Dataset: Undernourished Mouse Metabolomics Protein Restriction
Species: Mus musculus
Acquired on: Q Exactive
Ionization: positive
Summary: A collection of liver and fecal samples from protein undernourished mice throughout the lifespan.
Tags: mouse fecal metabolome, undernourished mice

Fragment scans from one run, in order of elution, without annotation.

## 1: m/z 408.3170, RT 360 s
# DOMINANT (>50%)
355.2678
# INTERMEDIATE (10-50%)
81.0712	93.0713	95.0871	105.0716	107.0872	119.0874	145.1029	159.1193	373.2798

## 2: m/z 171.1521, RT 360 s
# DOMINANT (>50%)
72.0456	89.0723	171.1519
# INTERMEDIATE (10-50%)
55.0554	83.0867
# MINOR (<10%)
97.1122	100.1139

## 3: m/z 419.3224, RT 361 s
# DOMINANT (>50%)
57.0710	71.0867	85.1025	149.0257
# MINOR (<10%)
107.8517	121.0306	127.1506	217.9539	299.0609	382.9948

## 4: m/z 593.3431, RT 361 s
# DOMINANT (>50%)
180.1047
# INTERMEDIATE (10-50%)
124.0777	303.1749
# MINOR (<10%)
96.0822	120.0826	121.0906	136.0778	138.0935	164.0731	468.2564

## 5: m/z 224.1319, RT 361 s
# DOMINANT (>50%)
93.0714	224.1316
# INTERMEDIATE (10-50%)
58.0663	60.0819	79.0555	91.0557	121.0667	165.0572
# MINOR (<10%)
113.9655	119.0509

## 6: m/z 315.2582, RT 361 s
# DOMINANT (>50%)
121.1031	139.1140	203.1308
# INTERMEDIATE (10-50%)
55.0554	69.0710	81.0711	93.0713	95.0872	97.1028	259.1950

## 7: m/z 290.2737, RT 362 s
# DOMINANT (>50%)
290.2735
# INTERMEDIATE (10-50%)
56.0506	88.0771	242.2516
# MINOR (<10%)
57.0710	58.0662	71.0866	74.0610	118.0886	122.0830

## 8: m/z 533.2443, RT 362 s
# DOMINANT (>50%)
130.0519
# INTERMEDIATE (10-50%)
56.0507	84.0457	88.0406
# MINOR (<10%)
91.0555	93.0713	105.0715	119.0874	133.1031	533.2427

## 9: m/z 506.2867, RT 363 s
# DOMINANT (>50%)
355.2685	373.2795
# INTERMEDIATE (10-50%)
81.0710	93.0714	95.0869	105.0712	107.0872	119.0873	131.0875	145.1032

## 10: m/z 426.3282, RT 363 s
# DOMINANT (>50%)
355.2681	373.2796
# INTERMEDIATE (10-50%)
81.0711	93.0715	95.0868	105.0715	107.0871	119.0873	133.1033	147.1194

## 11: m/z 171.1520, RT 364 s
# DOMINANT (>50%)
72.0455	89.0723	171.1518
# INTERMEDIATE (10-50%)
55.0554	83.0868
# MINOR (<10%)
56.9382	90.9243	100.1136	125.9463

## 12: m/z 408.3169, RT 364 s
# DOMINANT (>50%)
355.2683
# INTERMEDIATE (10-50%)
81.0711	93.0715	95.0870	105.0715	107.0872	119.0874	133.1032	159.1195	373.2780

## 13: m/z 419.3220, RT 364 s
# DOMINANT (>50%)
71.0867	85.1024	149.0257
# INTERMEDIATE (10-50%)
57.0710
# MINOR (<10%)
100.0634	121.0303	127.1505

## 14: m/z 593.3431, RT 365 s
# DOMINANT (>50%)
180.1048
# INTERMEDIATE (10-50%)
124.0777	303.1750
# MINOR (<10%)
96.0821	120.0826	121.0907	136.0778	138.0936	162.0940	164.0731

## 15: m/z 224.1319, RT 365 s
# DOMINANT (>50%)
93.0714	224.1316
# INTERMEDIATE (10-50%)
58.0663	79.0555	91.0556	113.9656	121.0668	165.0571
# MINOR (<10%)
60.0820	119.0510

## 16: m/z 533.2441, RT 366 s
# DOMINANT (>50%)
130.0520
# INTERMEDIATE (10-50%)
56.0506	84.0457	88.0407
# MINOR (<10%)
67.0554	91.0558	105.0717	119.0876	162.0249	462.2771

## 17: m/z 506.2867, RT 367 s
# DOMINANT (>50%)
355.2681	373.2790
# INTERMEDIATE (10-50%)
81.0710	93.0713	95.0870	105.0718	107.0873	119.0874	145.1029	159.1195

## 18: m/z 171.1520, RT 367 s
# DOMINANT (>50%)
72.0455	89.0723	171.1517
# INTERMEDIATE (10-50%)
55.0554	83.0867
# MINOR (<10%)
74.9801	83.0505	100.1135	151.1131

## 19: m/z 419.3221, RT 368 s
# DOMINANT (>50%)
57.0710	71.0867	85.1025	149.0257
# MINOR (<10%)
59.0497	109.8941	127.1502	272.7022	285.8136	305.3229

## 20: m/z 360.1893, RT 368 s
# DOMINANT (>50%)
130.0520
# INTERMEDIATE (10-50%)
56.0506	67.0555	76.0228	84.0458	95.0870	118.0341	122.0291	146.0296	179.1462

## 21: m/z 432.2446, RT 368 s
# DOMINANT (>50%)
105.0716
# INTERMEDIATE (10-50%)
93.0713	121.0668
# MINOR (<10%)
69.0348	79.0555	83.0502	85.0297	129.0567	147.0675	267.1266

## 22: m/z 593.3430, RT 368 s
# DOMINANT (>50%)
180.1049
# INTERMEDIATE (10-50%)
124.0777	303.1751
# MINOR (<10%)
96.0823	120.0828	121.0903	136.0780	138.0937	468.2568

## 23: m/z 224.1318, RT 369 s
# DOMINANT (>50%)
93.0714	224.1317
# INTERMEDIATE (10-50%)
58.0663	79.0555	91.0557	121.0667	165.0574
# MINOR (<10%)
60.0819	113.9657	119.0512

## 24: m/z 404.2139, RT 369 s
# DOMINANT (>50%)
105.0716
# INTERMEDIATE (10-50%)
69.0347	93.0714	121.0668
# MINOR (<10%)
83.0504	85.0298	111.0459	129.0569	130.0522	147.0678

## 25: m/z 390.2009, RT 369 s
# DOMINANT (>50%)
122.0291	164.0402	209.1568
# INTERMEDIATE (10-50%)
76.0228	118.0337	227.1683
# MINOR (<10%)
57.0710	71.0867	93.0714	146.0294

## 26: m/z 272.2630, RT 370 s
# DOMINANT (>50%)
254.2517
# INTERMEDIATE (10-50%)
55.0553	56.0506	69.0710	224.2399
# MINOR (<10%)
79.0554	81.0711	93.0714	95.0869	236.2409

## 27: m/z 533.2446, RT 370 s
# DOMINANT (>50%)
84.0457	130.0519
# INTERMEDIATE (10-50%)
56.0506	88.0406	91.0556
# MINOR (<10%)
67.0551	81.0711	93.0713	119.0874	462.2712

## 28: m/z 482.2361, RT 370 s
# DOMINANT (>50%)
152.0731	289.1589	301.1595
# INTERMEDIATE (10-50%)
134.0621	194.0846	229.1371
# MINOR (<10%)
94.0667	96.0823	124.0774	201.1399

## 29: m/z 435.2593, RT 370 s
# DOMINANT (>50%)
122.0289	164.0401	209.1570
# INTERMEDIATE (10-50%)
76.0227
# MINOR (<10%)
57.0710	97.1027	118.0339	227.1672	261.8843	308.8672

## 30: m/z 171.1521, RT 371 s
# DOMINANT (>50%)
72.0455	89.0723	171.1519
# INTERMEDIATE (10-50%)
55.0554	83.0868
# MINOR (<10%)
55.0531	89.9412	100.1137	125.0972

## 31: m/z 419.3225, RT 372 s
# DOMINANT (>50%)
57.0710	71.0867	85.1025	149.0257
# MINOR (<10%)
69.0711	81.0713	127.1498	194.1637	226.7804	382.1926

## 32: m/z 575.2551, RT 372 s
# DOMINANT (>50%)
130.0520
# INTERMEDIATE (10-50%)
56.0506	84.0457
# MINOR (<10%)
88.0407	91.0556	93.0711	105.0716	119.0874	122.0288	189.1666

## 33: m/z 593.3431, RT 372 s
# DOMINANT (>50%)
180.1047
# INTERMEDIATE (10-50%)
124.0776	303.1748
# MINOR (<10%)
96.0823	120.0829	121.0905	136.0778	138.0937	162.0940	468.2560

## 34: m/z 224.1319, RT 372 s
# DOMINANT (>50%)
93.0714	224.1315
# INTERMEDIATE (10-50%)
58.0662	79.0555	91.0557	113.9654	121.0668	165.0573
# MINOR (<10%)
60.0820	119.0512

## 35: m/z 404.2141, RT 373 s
# DOMINANT (>50%)
105.0715
# INTERMEDIATE (10-50%)
69.0346	93.0713	121.0668	130.0522
# MINOR (<10%)
79.0554	83.0502	111.0458	122.0291	129.0564

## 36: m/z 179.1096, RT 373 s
# DOMINANT (>50%)
57.0347	179.1095
# INTERMEDIATE (10-50%)
95.0620	137.0846	151.0778
# MINOR (<10%)
93.8798	105.0716	114.0197	137.0982

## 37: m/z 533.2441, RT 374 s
# DOMINANT (>50%)
130.0520
# INTERMEDIATE (10-50%)
84.0458	88.0408
# MINOR (<10%)
56.0506	67.0554	91.0555	93.0713	105.0715	119.0872	162.0242

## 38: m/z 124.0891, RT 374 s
# DOMINANT (>50%)
124.0890
# INTERMEDIATE (10-50%)
83.0615
# MINOR (<10%)
54.9951	80.0505	96.0457	112.0406	113.1109

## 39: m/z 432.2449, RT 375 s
# DOMINANT (>50%)
105.0715
# INTERMEDIATE (10-50%)
93.0711	121.0666
# MINOR (<10%)
57.0346	61.0295	69.0348	83.0503	119.0507	130.0522	387.1862

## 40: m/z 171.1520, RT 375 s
# DOMINANT (>50%)
72.0455	89.0723	171.1518
# INTERMEDIATE (10-50%)
55.0554	83.0869
# MINOR (<10%)
68.9482	100.1136

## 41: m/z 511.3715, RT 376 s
# DOMINANT (>50%)
165.0935
# INTERMEDIATE (10-50%)
81.0712	93.0713	95.0868	107.0870	109.1026	123.1186	133.1035	205.1255
# MINOR (<10%)
69.0709

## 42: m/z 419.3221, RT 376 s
# DOMINANT (>50%)
57.0710	71.0867	85.1025	149.0257
# MINOR (<10%)
52.9423	73.0434	127.1495	130.0518	327.1536	407.9679

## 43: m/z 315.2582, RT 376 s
# DOMINANT (>50%)
121.1031	203.1310
# INTERMEDIATE (10-50%)
55.0554	69.0710	79.0554	81.0712	93.0713	97.0662	139.1139	259.1942

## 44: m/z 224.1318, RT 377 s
# DOMINANT (>50%)
93.0713	224.1316
# INTERMEDIATE (10-50%)
58.0663	60.0819	79.0555	91.0557	113.9655	121.0668	165.0571
# MINOR (<10%)
141.9609

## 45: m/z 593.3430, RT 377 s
# DOMINANT (>50%)
180.1047
# INTERMEDIATE (10-50%)
124.0777	303.1750
# MINOR (<10%)
96.0822	120.0827	136.0781	136.1142	138.0936	380.8820	522.0710

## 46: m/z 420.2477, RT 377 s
# DOMINANT (>50%)
122.0290	130.0519
# INTERMEDIATE (10-50%)
57.0711	69.0709	71.0867	81.0712	84.0457	85.1026	149.0258	164.0400

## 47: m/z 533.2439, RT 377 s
# DOMINANT (>50%)
130.0520
# INTERMEDIATE (10-50%)
56.0505	84.0457	88.0406
# MINOR (<10%)
67.0554	91.0556	105.0713	119.0876	126.0239	162.0245

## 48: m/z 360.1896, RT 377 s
# DOMINANT (>50%)
258.1562	300.1671
# INTERMEDIATE (10-50%)
60.0455	81.0711	84.0458	130.0520
# MINOR (<10%)
55.0553	69.0709	111.0280	212.1502

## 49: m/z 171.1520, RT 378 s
# DOMINANT (>50%)
72.0455	89.0723	171.1519
# INTERMEDIATE (10-50%)
55.0553	83.0867
# MINOR (<10%)
100.1134

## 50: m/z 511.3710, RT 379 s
# DOMINANT (>50%)
165.0936
# INTERMEDIATE (10-50%)
69.0708	81.0711	93.0710	95.0870	109.1029	115.0773	179.0730	205.1253
# MINOR (<10%)
71.0504

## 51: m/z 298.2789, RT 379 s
# DOMINANT (>50%)
280.2675
# INTERMEDIATE (10-50%)
55.0553	56.0506	67.0554	69.0710	81.0712	95.0871
# MINOR (<10%)
79.0554	82.0664	109.1028

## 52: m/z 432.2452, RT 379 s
# DOMINANT (>50%)
105.0715
# INTERMEDIATE (10-50%)
69.0346	93.0713	119.0878	121.0667	133.0667
# MINOR (<10%)
83.0503	107.0874	135.0825	147.0676

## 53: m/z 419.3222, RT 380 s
# DOMINANT (>50%)
57.0710	71.0866	85.1025	149.0256
# MINOR (<10%)
104.9344	130.0516	149.8916	384.8297

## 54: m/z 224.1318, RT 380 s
# DOMINANT (>50%)
93.0713	224.1316
# INTERMEDIATE (10-50%)
58.0662	60.0819	79.0554	91.0556	113.9655	121.0667	165.0573
# MINOR (<10%)
119.0509

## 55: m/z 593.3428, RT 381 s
# DOMINANT (>50%)
180.1047
# INTERMEDIATE (10-50%)
124.0778	303.1748
# MINOR (<10%)
120.0824	121.0897	136.0784	138.0933	196.1630	202.1656	262.2366

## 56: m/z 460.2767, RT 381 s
# DOMINANT (>50%)
119.0874
# INTERMEDIATE (10-50%)
107.0873	135.0827
# MINOR (<10%)
69.0346	91.0557	111.0457	165.0936	281.1411	415.2187

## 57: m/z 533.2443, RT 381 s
# DOMINANT (>50%)
84.0457	130.0520
# INTERMEDIATE (10-50%)
56.0506	81.0713	88.0406
# MINOR (<10%)
91.0557	93.0715	105.0715	119.0874	126.0241

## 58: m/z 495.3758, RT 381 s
# DOMINANT (>50%)
165.0936
# INTERMEDIATE (10-50%)
67.0554	69.0710	81.0711	93.0712	95.0870	107.0875	109.1027	123.1188	205.1259

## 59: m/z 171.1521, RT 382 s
# DOMINANT (>50%)
72.0455	89.0723	171.1517
# INTERMEDIATE (10-50%)
55.0553	83.0869
# MINOR (<10%)
93.0714	100.1138	161.1033

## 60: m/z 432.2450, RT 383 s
# DOMINANT (>50%)
105.0716
# INTERMEDIATE (10-50%)
119.0874	121.0668	133.0668
# MINOR (<10%)
69.0345	93.0711	107.0871	135.0824	147.0677	267.1279
